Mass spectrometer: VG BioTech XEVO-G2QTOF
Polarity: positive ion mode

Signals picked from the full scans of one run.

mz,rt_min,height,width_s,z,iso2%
97.968,0.29,7.3e1,3,-,-
124.923,0.81,1.7e2,3,-,-
122.924,0.82,1.7e3,3,-,-
206.886,0.83,8.4e2,3,-,-
84.044,0.88,4.2e2,4,-,-
381.079,0.97,2.6e3,5,-,-
382.073,0.99,1.7e2,3,-,-
384.087,0.99,3.9e1,6,-,-
308.071,1.06,3.3e1,2,-,-
162.023,1.08,1.6e2,6,-,-
84.043,1.09,5.8e1,5,-,-
76.021,1.10,1.0e2,4,-,-
308.085,1.12,1.9e2,2,-,-
84.043,1.13,5.8e1,5,-,-
308.100,1.14,2.2e2,2,-,-
308.091,1.20,1.4e2,4,-,-
233.053,1.22,3.2e1,4,-,-
162.015,1.33,1.0e2,3,-,-
291.074,1.33,3.3e1,6,-,-
144.008,1.36,9.9e1,3,-,-
130.048,1.38,1.7e2,4,-,-
84.044,1.39,1.8e2,4,-,-
130.051,1.39,1.6e2,7,-,-
144.012,1.39,1.6e2,4,-,-
179.047,1.39,9.8e2,6,-,-
308.091,1.39,9.6e2,3,-,-
233.059,1.39,2.7e2,4,-,-
162.021,1.40,5.3e2,6,1,-
76.021,1.40,2.0e2,6,-,-
84.048,1.40,8.9e1,5,-,-
181.049,1.40,5.4e1,3,-,-
170.031,1.40,4.2e1,4,-,-
116.014,1.42,2.0e2,2,-,-
86.096,1.86,4.0e2,3,-,-
163.038,2.00,3.1e2,2,-,-
89.038,2.00,5.8e1,4,-,-
117.034,2.01,8.9e1,2,-,-
163.038,2.18,5.7e1,3,-,-
166.084,2.27,1.6e2,3,-,-
120.080,2.28,1.1e3,3,-,-
103.055,2.29,9.9e1,2,-,-
121.084,2.29,1.3e2,3,-,-
103.051,2.31,1.0e2,3,-,-
517.133,2.46,1.6e2,4,-,-
123.045,2.46,4.5e1,3,-,-
297.073,2.47,1.1e2,2,-,-
517.122,2.47,7.5e1,5,1,-
323.059,2.47,3.4e1,2,-,-
273.059,2.48,3.2e2,4,-,-
163.038,2.49,4.0e2,5,-,-
206.043,2.55,1.8e2,1,-,-
160.041,2.55,2.6e2,2,-,-
107.048,2.69,3.1e2,3,-,-
163.038,2.70,5.0e3,5,1,-
135.043,2.70,1.4e3,5,1,-
117.033,2.70,1.3e3,4,-,-
89.038,2.70,9.1e2,5,1,-
145.027,2.71,2.1e3,5,1,-
146.034,2.71,1.5e2,5,-,-
79.053,2.71,7.8e1,6,-,-
118.038,2.73,1.2e2,2,-,-
145.034,2.79,9.4e1,4,-,-
611.166,2.88,1.9e2,1,-,-
467.100,2.88,1.3e2,3,-,-
774.225,2.88,2.9e2,1,-,-
305.053,2.88,9.6e1,6,-,-
466.103,2.88,3.9e2,3,-,-
611.187,2.91,9.6e1,2,-,-
466.110,2.91,4.7e2,5,-,-
467.107,2.91,1.4e2,5,-,-
303.049,2.92,3.3e3,4,1,-
775.236,2.92,2.0e2,3,-,-
628.150,2.92,1.2e2,6,-,-
629.183,2.92,4.1e1,3,-,-
465.103,2.93,3.3e3,5,-,-
773.214,2.93,2.7e3,3,1,-
627.159,2.93,8.8e2,3,1,9
611.163,2.93,3.2e2,3,-,-
129.054,2.93,1.1e2,3,-,-
85.027,2.93,6.9e1,3,-,-
466.126,2.95,1.4e2,3,-,-
304.062,2.97,1.5e2,1,-,-
466.108,2.98,2.3e2,1,-,-
433.113,3.03,1.1e2,4,-,-
287.055,3.04,7.4e3,5,1,2
611.163,3.04,1.4e3,5,-,-
596.159,3.04,8.8e1,6,-,-
449.107,3.05,5.8e3,5,1,5
757.220,3.05,3.5e3,5,1,15
611.159,3.05,1.5e3,5,1,-
612.174,3.06,3.5e2,4,-,-
129.054,3.06,1.8e2,5,-,-
147.064,3.06,1.8e2,5,-,-
129.049,3.14,6.8e1,2,-,-
431.102,3.14,2.4e1,3,-,-
449.108,3.14,5.8e3,4,1,6
757.220,3.14,3.8e3,4,1,12
611.163,3.14,1.8e3,4,-,-
595.162,3.14,6.6e2,3,-,-
612.158,3.14,4.5e2,4,-,-
287.055,3.15,6.7e3,4,1,3
85.028,3.15,1.4e2,3,-,-
596.176,3.15,1.3e2,3,-,-
760.213,3.15,7.5e1,4,-,-
129.054,3.16,2.0e2,3,-,-
433.114,3.16,1.1e2,3,-,-
145.028,3.24,7.7e2,2,-,-
117.034,3.24,4.0e2,2,1,-
177.058,3.28,1.5e2,3,-,-
145.026,3.30,1.5e2,2,-,-
95.087,3.47,1.1e2,2,-,-
151.148,3.47,3.6e1,2,-,-
235.180,3.55,1.5e3,4,-,-
236.178,3.55,2.1e2,2,-,-
86.096,3.56,1.1e3,4,1,-
933.278,3.75,4.1e2,1,-,-
772.230,3.75,7.3e1,1,-,-
71.049,3.89,8.4e1,3,-,-
465.102,3.90,2.3e3,4,1,-
85.028,3.90,2.4e2,5,-,-
303.049,3.91,1.7e4,4,1,4
611.161,3.91,2.9e3,4,1,6
129.054,3.91,4.9e2,4,-,-
449.103,3.91,3.5e2,5,-,-
613.184,3.91,8.8e1,4,-,-
450.119,3.91,8.7e1,4,-,-
147.068,3.93,2.4e2,3,-,-
145.050,3.93,8.2e1,5,-,-
611.170,3.98,2.7e2,2,-,-
305.064,4.01,2.3e1,2,-,-
287.055,4.10,6.2e3,4,1,-
595.168,4.10,8.2e2,4,-,-
129.054,4.11,1.9e2,2,-,-
449.114,4.11,4.5e2,4,1,-
288.065,4.12,3.1e2,2,-,-
147.066,4.12,9.5e1,1,-,-
85.029,4.17,2.6e2,4,-,-
145.046,4.17,8.6e1,5,-,-
287.055,4.19,1.3e4,4,1,2
595.166,4.19,2.0e3,4,1,9
449.108,4.19,1.9e3,4,1,13
450.101,4.19,2.2e2,5,-,-
71.049,4.19,1.5e2,1,-,-
129.053,4.19,4.6e2,4,-,-
147.066,4.19,2.1e2,4,-,-
97.028,4.19,2.3e1,3,-,-
145.050,4.20,6.4e1,4,-,-
288.062,4.26,2.0e2,2,-,-
133.103,4.49,6.4e1,3,-,-
175.109,4.60,3.9e1,3,-,-
572.264,4.61,2.9e2,4,-,-
404.181,4.61,2.7e2,4,-,-
263.139,4.61,1.0e2,3,-,-
173.100,4.61,1.0e2,2,-,-
171.071,4.61,8.3e1,2,-,-
416.235,4.61,3.7e1,2,-,-
608.290,4.61,1.3e3,2,1,16
573.274,4.61,1.0e2,2,-,-
593.273,4.61,6.8e1,2,-,-
303.050,4.61,4.1e1,5,-,-
590.278,4.62,1.9e3,2,-,-
265.157,4.62,3.9e2,2,-,-
572.278,4.62,3.4e2,2,-,-
169.085,4.62,3.3e2,2,-,-
171.079,4.62,2.4e2,2,-,-
592.285,4.62,2.0e2,4,-,-
223.108,4.62,1.1e2,2,-,-
386.180,4.62,3.5e1,2,-,-
610.275,4.62,1.2e2,5,-,-
125.096,4.62,4.7e1,4,-,-
173.094,4.63,2.0e2,1,-,-
423.188,4.63,6.2e1,1,-,-
122.029,4.63,4.2e1,2,-,-
123.079,4.64,1.6e2,1,-,-
265.151,4.69,3.8e1,3,-,-
702.318,4.70,5.3e1,2,-,-
720.335,4.70,8.3e1,3,-,-
737.333,4.71,9.0e2,2,-,-
719.315,4.71,2.5e2,3,-,-
739.335,4.71,1.3e2,2,1,-
738.368,4.71,9.7e1,2,-,-
175.147,4.86,3.3e2,4,-,-
459.215,4.88,4.7e2,4,-,-
109.100,4.88,2.9e2,3,-,-
95.084,4.88,4.8e1,2,-,-
211.168,4.88,1.6e3,3,-,-
193.157,4.88,7.6e2,4,1,-
135.116,4.88,6.4e2,5,-,-
459.227,4.88,2.6e2,3,-,-
119.084,4.88,2.3e2,2,-,-
133.099,4.88,1.0e2,6,-,-
107.082,4.88,6.8e1,2,-,-
212.163,4.88,6.5e1,4,-,-
151.148,4.89,9.6e1,2,-,-
533.224,5.08,2.4e2,2,-,-
263.143,5.23,7.3e1,5,-,-
266.161,5.23,5.5e1,5,-,-
422.200,5.25,2.6e3,4,1,-
609.282,5.25,5.1e2,4,1,-
424.187,5.25,1.1e2,2,-,-
